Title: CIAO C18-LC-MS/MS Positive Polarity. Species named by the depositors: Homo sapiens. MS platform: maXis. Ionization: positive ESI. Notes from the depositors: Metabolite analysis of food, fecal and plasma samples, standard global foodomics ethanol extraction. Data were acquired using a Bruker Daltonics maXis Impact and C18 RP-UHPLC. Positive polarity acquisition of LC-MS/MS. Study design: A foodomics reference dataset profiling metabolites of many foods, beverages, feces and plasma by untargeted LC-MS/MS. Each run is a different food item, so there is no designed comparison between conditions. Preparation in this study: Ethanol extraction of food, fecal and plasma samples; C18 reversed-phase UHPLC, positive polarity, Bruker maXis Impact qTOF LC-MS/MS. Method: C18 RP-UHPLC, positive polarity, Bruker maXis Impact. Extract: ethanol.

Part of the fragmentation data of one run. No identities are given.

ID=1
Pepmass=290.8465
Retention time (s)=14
No.,M/Z,int
1,71.0584,4
2,88.0854,2
3,113.0811,7
4,122.9233,4
5,130.1072,100
6,131.1100,6
7,146.0902,10
8,160.1309,5
9,162.1108,31
10,163.1140,3
11,200.1030,5
12,212.1003,3
//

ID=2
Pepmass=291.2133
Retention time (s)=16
No.,M/Z,int
1,85.0510,5
2,88.0836,4
3,113.0814,5
4,128.0816,6
5,130.1074,100
6,137.0679,4
7,144.0640,6
8,146.0914,17
9,147.0946,4
10,160.1321,9
11,162.1105,25
12,166.0601,5
13,200.1026,5
14,272.1195,4
//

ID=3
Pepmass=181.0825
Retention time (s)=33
No.,M/Z,int
1,79.0525,5
2,84.0820,5
3,91.0541,14
4,97.9689,8
5,103.0549,4
6,109.0725,6
7,115.0556,6
8,118.0623,9
9,119.0706,45
10,120.0769,7
11,123.0792,24
12,134.0954,100
13,135.0980,9
14,175.0253,6
//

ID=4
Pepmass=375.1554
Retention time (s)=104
No.,M/Z,int
1,97.0630,4
2,157.9880,4
3,191.0637,4
4,211.0840,4
5,239.0820,26
6,267.0747,100
7,268.0803,13
8,303.0939,9
9,310.1289,4
//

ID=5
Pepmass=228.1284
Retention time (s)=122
No.,M/Z,int
1,107.0835,6
2,118.0637,11
3,123.0780,16
4,130.0631,19
5,143.0709,47
6,144.0804,15
7,146.0587,6
8,154.0633,26
9,156.0801,18
10,157.0866,13
11,158.0955,100
12,167.0732,7
13,168.0798,34
14,169.0850,14
//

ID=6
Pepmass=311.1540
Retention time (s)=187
No.,M/Z,int
1,121.0991,21
2,123.0778,92
3,149.0666,21
4,181.0803,25
5,193.0953,76
6,196.0925,32
7,208.0972,40
8,211.1059,100
9,236.0907,44
10,240.1106,28
11,251.0884,24
12,253.1398,27
13,293.1514,66
14,309.1714,52
//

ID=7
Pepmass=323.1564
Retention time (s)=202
No.,M/Z,int
1,96.0793,23
2,106.0656,8
3,109.0628,6
4,124.0741,100
5,125.0793,5
6,136.0739,19
7,138.0896,6
8,164.0678,11
9,165.0517,6
10,182.0772,9
11,193.0863,5
12,195.0702,5
13,195.1074,5
14,321.1732,6
//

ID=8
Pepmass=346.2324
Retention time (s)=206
No.,M/Z,int
1,70.0628,3
2,91.0541,19
3,102.0539,24
4,116.0685,3
5,117.0684,44
6,123.0424,7
7,134.0954,17
8,136.0747,5
9,160.1110,58
10,165.0542,5
11,178.1218,5
12,187.1426,8
13,206.1160,100
14,303.1689,20
//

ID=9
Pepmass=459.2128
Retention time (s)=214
No.,M/Z,int
1,136.0759,6
2,197.0802,5
3,283.0962,100
4,284.0989,26
5,297.1097,18
6,298.1181,5
7,311.0947,11
8,315.1256,6
9,325.1052,27
10,326.1068,7
11,339.0879,4
12,343.1180,29
13,371.1129,17
14,397.1537,5
//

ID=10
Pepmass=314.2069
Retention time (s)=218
No.,M/Z,int
1,84.0541,8
2,86.0951,21
3,115.0712,7
4,119.0862,6
5,123.0792,11
6,137.0935,7
7,139.0043,10
8,154.0931,7
9,159.0901,7
10,172.1069,86
11,173.1067,6
12,181.0836,8
13,211.0283,7
14,314.2066,100
//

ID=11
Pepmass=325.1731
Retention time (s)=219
No.,M/Z,int
1,83.0847,2
2,122.0578,3
3,124.0743,9
4,126.0894,3
5,136.0741,37
6,137.0769,5
7,138.0882,2
8,164.0692,100
9,165.0722,8
10,182.0806,13
11,323.1470,3
//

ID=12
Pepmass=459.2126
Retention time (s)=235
No.,M/Z,int
1,139.0046,7
2,143.1160,7
3,147.0386,9
4,157.0151,7
5,171.1113,6
6,311.0927,45
7,312.0952,8
8,328.0962,13
9,371.1134,100
10,372.1159,21
11,442.1852,15
12,443.1926,9
13,444.3141,7
14,459.2103,12
//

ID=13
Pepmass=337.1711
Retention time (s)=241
No.,M/Z,int
1,123.0767,8
2,124.0744,15
3,136.0742,38
4,148.0724,18
5,164.0691,100
6,165.0666,8
7,166.0851,26
8,182.0825,16
9,194.0802,10
10,209.0786,15
11,259.1451,8
12,273.1583,8
13,277.1448,11
14,335.1828,15
//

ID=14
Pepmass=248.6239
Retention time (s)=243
No.,M/Z,int
1,135.0853,11
2,156.0798,32
3,157.0877,44
4,170.0960,13
5,172.1122,18
6,185.0828,21
7,186.0898,13
8,196.1113,100
9,197.1139,13
10,198.1268,68
11,200.1060,37
12,214.1219,37
13,216.1015,13
14,226.1216,79
//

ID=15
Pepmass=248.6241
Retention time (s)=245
No.,M/Z,int
1,121.0870,12
2,122.0769,15
3,129.0844,18
4,156.0797,35
5,157.0871,26
6,172.1123,15
7,185.0819,17
8,196.1112,100
9,197.1147,12
10,198.1268,77
11,200.1069,34
12,214.1223,33
13,226.1225,76
14,227.1243,12
//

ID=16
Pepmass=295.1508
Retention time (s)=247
No.,M/Z,int
1,84.0548,63
2,98.0578,33
3,123.0796,100
4,139.0052,34
5,154.0958,65
6,155.0861,28
7,159.1148,24
8,172.1065,90
9,179.1044,26
10,195.0937,25
11,235.0968,30
12,237.1074,79
13,293.1307,39
14,295.1517,50
//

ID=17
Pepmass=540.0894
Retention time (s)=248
No.,M/Z,int
1,72.0800,25
2,203.0688,26
3,232.9462,8
4,246.9247,9
5,263.0691,6
6,267.1209,5
7,295.1505,5
8,297.1139,8
9,390.9869,6
10,451.0034,100
11,452.0082,17
12,453.0182,7
13,522.0777,6
14,540.0894,73
//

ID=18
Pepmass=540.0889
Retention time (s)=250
No.,M/Z,int
1,72.0800,22
2,193.0844,10
3,203.0700,25
4,209.0771,12
5,246.9248,58
6,267.1197,21
7,295.1147,13
8,353.1021,22
9,354.1676,10
10,387.0758,12
11,390.9829,12
12,451.0033,100
13,452.0068,19
14,540.0851,65
//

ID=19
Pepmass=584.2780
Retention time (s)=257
No.,M/Z,int
1,137.0558,10
2,181.0846,10
3,267.0773,66
4,267.1201,35
5,269.1358,13
6,281.1386,10
7,285.0857,20
8,286.0945,11
9,303.0989,100
10,304.1018,24
11,327.1428,10
12,329.1558,11
13,341.1579,26
14,558.0148,30
//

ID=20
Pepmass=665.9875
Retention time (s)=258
No.,M/Z,int
1,72.0799,14
2,164.1065,4
3,203.0698,19
4,204.0732,2
5,358.8438,2
6,394.1654,6
7,395.1688,2
8,417.9165,2
9,423.0107,4
10,445.9128,2
11,480.0689,7
12,576.9022,20
13,577.9067,4
14,665.9872,100
//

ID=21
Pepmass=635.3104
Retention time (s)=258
No.,M/Z,int
1,166.0868,4
2,273.1586,3
3,301.1559,3
4,319.1667,3
5,343.1667,100
6,344.1706,20
7,345.1679,3
8,466.2360,5
9,467.2406,4
10,510.2246,4
11,511.2323,5
12,635.3111,18
//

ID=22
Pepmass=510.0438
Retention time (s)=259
No.,M/Z,int
1,123.0414,8
2,209.0784,13
3,237.1149,8
4,246.9247,100
5,247.9304,7
6,251.1223,7
7,255.1141,9
8,265.1095,6
9,267.1237,22
10,279.1197,8
11,281.1329,10
12,293.1347,7
13,295.1141,8
14,490.3619,9
//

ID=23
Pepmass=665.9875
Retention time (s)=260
No.,M/Z,int
1,72.0800,16
2,164.1064,4
3,203.0701,22
4,358.8422,2
5,394.1662,7
6,395.1688,3
7,417.9165,2
8,423.0109,4
9,445.9135,2
10,449.9964,2
11,480.0693,6
12,576.9020,19
13,577.9060,4
14,665.9866,100
//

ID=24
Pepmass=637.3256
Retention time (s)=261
No.,M/Z,int
1,343.1667,37
2,344.1741,100
3,345.1772,21
4,346.1778,2
5,469.2585,18
6,470.2636,6
7,512.2406,14
8,513.2441,4
9,637.3267,41
//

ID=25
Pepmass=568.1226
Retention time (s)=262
No.,M/Z,int
1,86.0942,6
2,100.1114,22
3,101.1162,4
4,193.0848,4
5,197.0758,6
6,203.0723,4
7,209.0784,4
8,211.0966,4
9,267.1227,4
10,272.1522,7
11,309.1666,4
12,323.1472,5
13,477.0213,4
14,568.1219,100
//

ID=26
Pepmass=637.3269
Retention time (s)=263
No.,M/Z,int
1,303.1342,2
2,343.1676,37
3,344.1743,100
4,345.1776,23
5,346.1803,2
6,469.2607,19
7,470.2625,6
8,512.2415,14
9,513.2466,7
10,637.3267,38
//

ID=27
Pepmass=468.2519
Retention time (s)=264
No.,M/Z,int
1,110.0717,3
2,156.0755,5
3,209.0804,3
4,224.1297,4
5,267.1228,3
6,271.1466,3
7,285.1609,6
8,343.1661,13
9,344.1746,100
10,345.1769,25
11,346.1764,5
12,468.2520,11
//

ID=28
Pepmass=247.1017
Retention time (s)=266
No.,M/Z,int
1,109.0627,11
2,119.0730,12
3,121.1013,10
4,130.0777,13
5,147.0694,24
6,160.1118,21
7,172.0779,14
8,188.1060,40
9,196.1119,49
10,212.1064,77
11,213.1105,10
12,216.1028,100
13,217.1053,13
14,240.1023,42
//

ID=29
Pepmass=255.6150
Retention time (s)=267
No.,M/Z,int
1,115.0713,14
2,119.0727,10
3,130.0748,27
4,147.0670,11
5,160.1112,17
6,186.0916,30
7,188.1064,26
8,196.1122,27
9,204.1019,24
10,212.1069,44
11,213.1095,7
12,216.1021,100
13,217.1068,12
14,240.1032,19
//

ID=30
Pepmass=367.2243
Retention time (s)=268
No.,M/Z,int
1,95.0859,7
2,97.0642,4
3,110.0601,9
4,110.0963,7
5,124.0761,5
6,126.0900,12
7,138.0909,36
8,154.1227,9
9,156.1020,16
10,164.0722,7
11,184.0968,5
12,184.1334,100
13,185.1365,7
14,196.0989,6
//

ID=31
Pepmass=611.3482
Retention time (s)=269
No.,M/Z,int
1,194.0816,5
2,301.1554,12
3,329.1512,6
4,343.1678,19
5,344.1744,42
6,345.1780,9
7,466.2357,6
8,468.2520,100
9,469.2560,35
10,470.2586,6
11,593.3373,51
12,594.3398,22
13,595.3464,5
14,611.3496,5
//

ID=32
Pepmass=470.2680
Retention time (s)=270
No.,M/Z,int
1,83.0843,3
2,126.0907,5
3,166.0858,11
4,180.1025,5
5,185.0970,3
6,209.0778,3
7,272.1545,5
8,285.1612,3
9,286.1681,2
10,344.1730,4
11,345.1822,100
12,346.1861,26
13,347.1864,4
14,470.2674,50
//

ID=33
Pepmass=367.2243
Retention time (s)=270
No.,M/Z,int
1,110.0590,11
2,110.0954,6
3,123.0415,8
4,123.0778,6
5,126.0911,19
6,138.0909,35
7,140.1073,7
8,156.1020,20
9,184.0974,6
10,184.1327,100
11,185.1373,13
12,196.0980,10
13,365.1971,7
14,367.2227,7
//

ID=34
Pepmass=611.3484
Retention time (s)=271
No.,M/Z,int
1,301.1577,11
2,329.1532,9
3,343.1668,18
4,344.1765,36
5,345.1794,6
6,359.1625,5
7,430.3350,6
8,466.2373,8
9,468.2523,100
10,469.2557,34
11,593.3385,70
12,594.3384,25
13,595.3423,5
14,611.3454,7
//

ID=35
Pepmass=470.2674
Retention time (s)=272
No.,M/Z,int
1,123.0419,17
2,166.0844,16
3,180.1021,36
4,193.0834,8
5,195.1192,8
6,209.0786,26
7,251.1276,13
8,267.1220,10
9,304.1759,9
10,344.1699,10
11,345.1817,100
12,346.1272,17
13,346.1887,16
14,470.2657,51
//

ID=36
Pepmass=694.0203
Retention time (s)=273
No.,M/Z,int
1,72.0807,1
2,86.0957,5
3,87.0968,1
4,100.1114,12
5,101.1152,1
6,175.0751,1
7,203.0710,4
8,204.0723,1
9,372.8216,1
10,384.8609,1
11,400.8565,1
12,542.8995,1
13,602.9196,1
14,694.0212,100
//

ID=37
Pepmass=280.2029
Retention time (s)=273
No.,M/Z,int
1,84.0555,7
2,96.0563,3
3,97.0637,2
4,97.1011,1
5,110.0712,1
6,123.0803,1
7,125.0957,1
8,138.1020,25
9,139.1076,3
10,156.1133,22
11,157.1159,1
12,210.1229,1
13,221.1177,1
14,280.2029,100
//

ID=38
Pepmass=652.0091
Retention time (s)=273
No.,M/Z,int
1,72.0809,11
2,123.0405,8
3,131.0490,9
4,197.0797,8
5,209.0792,8
6,280.2019,9
7,283.1117,7
8,295.1554,7
9,358.8428,20
10,361.9805,7
11,500.8888,9
12,527.2804,7
13,589.9720,26
14,652.0081,100
//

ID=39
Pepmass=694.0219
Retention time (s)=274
No.,M/Z,int
1,72.0793,1
2,86.0966,10
3,100.1117,16
4,123.0399,1
5,175.0750,1
6,183.1020,1
7,197.0794,1
8,203.0715,5
9,209.0806,1
10,255.1197,1
11,329.1596,2
12,339.1400,1
13,445.2140,1
14,694.0209,100
//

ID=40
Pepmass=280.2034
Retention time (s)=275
No.,M/Z,int
1,84.0553,5
2,96.0541,3
3,97.0634,4
4,123.0822,4
5,137.0964,1
6,138.1026,27
7,139.0058,2
8,139.1106,3
9,149.0946,1
10,156.1133,28
11,157.1154,2
12,221.1145,1
13,223.0933,1
14,280.2034,100
//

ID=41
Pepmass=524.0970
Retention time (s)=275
No.,M/Z,int
1,72.0793,10
2,123.0401,14
3,123.0795,9
4,223.0936,9
5,246.9262,100
6,266.0586,93
7,267.0594,14
8,267.1222,16
9,269.1365,9
10,311.1500,10
11,392.9652,21
12,435.0100,78
13,436.0185,15
14,524.0986,15
//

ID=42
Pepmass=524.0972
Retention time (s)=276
No.,M/Z,int
1,97.0641,12
2,123.0421,11
3,209.0787,13
4,237.1106,15
5,246.9253,97
6,265.0510,11
7,266.0577,100
8,267.0626,19
9,267.1212,15
10,295.1525,18
11,392.9631,23
12,435.0112,71
13,436.0199,10
14,524.0968,27
//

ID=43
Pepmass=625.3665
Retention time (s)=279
No.,M/Z,int
1,344.1759,3
2,393.9736,3
3,455.9913,2
4,468.2529,9
5,469.2559,3
6,475.9988,3
7,477.9931,5
8,540.0111,12
9,541.0129,2
10,558.0221,4
11,593.3391,6
12,594.3428,2
13,622.0347,100
14,623.0376,24
//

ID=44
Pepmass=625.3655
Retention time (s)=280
No.,M/Z,int
1,344.1765,3
2,393.9745,3
3,455.9916,2
4,468.2537,7
5,469.2569,2
6,475.9976,2
7,477.9946,4
8,540.0114,12
9,541.0152,2
10,558.0205,4
11,593.3398,5
12,622.0356,100
13,623.0383,22
//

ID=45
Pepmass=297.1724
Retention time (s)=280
No.,M/Z,int
1,123.0796,19
2,124.0771,21
3,125.0840,19
4,126.0904,34
5,136.0756,18
6,164.0716,24
7,211.1242,27
8,212.1305,21
9,225.1390,19
10,269.1318,18
11,270.1406,17
12,283.1478,12
13,285.1623,100
14,286.1670,20
//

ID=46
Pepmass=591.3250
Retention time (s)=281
No.,M/Z,int
1,126.0916,2
2,166.0872,4
3,180.1026,2
4,343.1690,20
5,344.1763,36
6,345.1843,62
7,346.1870,5
8,468.2542,7
9,469.2616,6
10,470.2706,100
11,471.2734,8
//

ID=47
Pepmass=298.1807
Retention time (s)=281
No.,M/Z,int
1,83.0853,57
2,124.0746,25
3,126.0908,61
4,152.0719,22
5,166.0866,76
6,180.1036,31
7,211.1240,34
8,212.1321,48
9,213.1378,28
10,225.1394,39
11,271.1464,30
12,272.1527,33
13,285.1621,100
14,286.1674,30
//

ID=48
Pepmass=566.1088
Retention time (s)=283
No.,M/Z,int
1,72.0803,2
2,73.0864,1
3,86.0959,3
4,100.1118,26
5,101.1150,2
6,123.0416,1
7,197.0793,1
8,203.0700,2
9,209.0782,1
10,246.9257,5
11,272.9424,9
12,273.9455,1
13,295.1169,1
14,566.1080,100
//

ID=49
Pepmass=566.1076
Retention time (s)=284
No.,M/Z,int
1,72.0798,3
2,86.0962,5
3,100.1112,32
4,101.1141,3
5,123.0417,4
6,181.0831,3
7,197.0808,3
8,203.0698,4
9,246.9257,6
10,267.1200,2
11,272.9411,16
12,273.9460,2
13,323.1481,4
14,566.1068,100
//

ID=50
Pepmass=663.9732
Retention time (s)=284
No.,M/Z,int
1,72.0798,12
2,123.0415,3
3,181.0831,3
4,197.0788,3
5,203.0692,8
6,209.0789,6
7,255.1225,4
8,329.1539,4
9,367.1666,3
10,372.8231,100
11,373.8261,8
12,430.3358,18
13,661.3458,3
14,663.9730,21
//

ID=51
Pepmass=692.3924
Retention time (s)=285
No.,M/Z,int
1,87.0424,4
2,89.0594,12
3,102.0672,4
4,117.0901,4
5,124.0803,8
6,133.0851,30
7,177.1109,11
8,181.0842,7
9,195.0989,5
10,197.0787,6
11,255.1226,6
12,430.3345,61
13,431.3385,19
14,692.3912,100
//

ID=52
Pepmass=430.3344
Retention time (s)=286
No.,M/Z,int
1,95.0846,1
2,100.0754,3
3,121.0999,1
4,128.0703,24
5,129.0741,1
6,140.1058,1
7,147.1158,2
8,156.1019,2
9,161.1326,8
10,162.1356,1
11,255.2115,4
12,273.2212,4
13,412.3244,2
14,430.3344,100
//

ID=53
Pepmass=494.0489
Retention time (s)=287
No.,M/Z,int
1,72.0802,21
2,89.0586,6
3,133.0844,7
4,159.0442,25
5,175.0385,6
6,246.9261,51
7,250.0638,23
8,251.0661,7
9,378.9838,100
10,379.9863,18
11,404.9635,9
12,450.0589,20
13,451.0587,6
14,494.0479,19
//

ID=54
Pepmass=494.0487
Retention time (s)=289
No.,M/Z,int
1,72.0798,13
2,73.0277,11
3,89.0586,32
4,133.0862,27
5,159.0430,22
6,177.1132,19
7,246.9251,46
8,250.0640,33
9,267.1225,13
10,378.9854,100
11,379.9907,17
12,450.0568,25
13,473.3473,16
14,494.0437,14
//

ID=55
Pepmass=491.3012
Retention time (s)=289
No.,M/Z,int
1,73.0277,23
2,89.0588,31
3,102.0664,14
4,123.0408,12
5,133.0842,38
6,139.0755,12
7,159.0428,27
8,177.1113,14
9,246.9266,40
10,250.0652,26
11,378.9852,100
12,450.0535,15
13,472.3438,86
14,473.3465,25
//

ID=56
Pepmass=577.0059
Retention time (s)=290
No.,M/Z,int
1,197.0793,12
2,246.9251,100
3,264.0778,23
4,266.0584,19
5,275.0719,13
6,290.9489,22
7,292.0771,20
8,310.0853,39
9,311.0834,12
10,370.9089,82
11,371.9132,12
12,390.0422,17
13,479.0373,21
14,558.9937,15
//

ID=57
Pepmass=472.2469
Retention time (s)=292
No.,M/Z,int
1,123.0408,18
2,126.0909,17
3,180.1031,27
4,209.0794,26
5,269.1319,18
6,287.1397,88
7,288.1429,19
8,329.1516,23
9,330.1362,19
10,345.1476,25
11,347.1624,100
12,348.1640,23
13,412.2272,39
14,472.2482,81
//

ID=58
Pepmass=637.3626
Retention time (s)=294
No.,M/Z,int
1,197.0776,12
2,209.0756,12
3,299.1396,20
4,301.1573,14
5,359.1645,12
6,387.1921,49
7,388.1977,17
8,466.2365,100
9,467.2363,34
10,468.2542,21
11,513.2851,33
12,591.3203,40
13,592.3224,15
14,593.3351,13
//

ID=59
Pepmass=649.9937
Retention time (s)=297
No.,M/Z,int
1,72.0800,11
2,123.0412,3
3,164.1069,4
4,187.0753,22
5,188.0795,3
6,209.0772,3
7,329.1535,4
8,372.8219,3
9,378.1695,5
10,417.9177,7
11,526.9014,2
12,560.9076,14
13,561.9108,4
14,649.9920,100
//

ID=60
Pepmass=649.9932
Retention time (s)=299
No.,M/Z,int
1,72.0795,13
2,123.0411,10
3,137.0575,8
4,181.0834,9
5,187.0754,33
6,197.0766,9
7,209.0779,10
8,223.0952,7
9,301.1546,7
10,372.8228,8
11,378.1681,11
12,417.9132,8
13,560.9052,16
14,649.9932,100
//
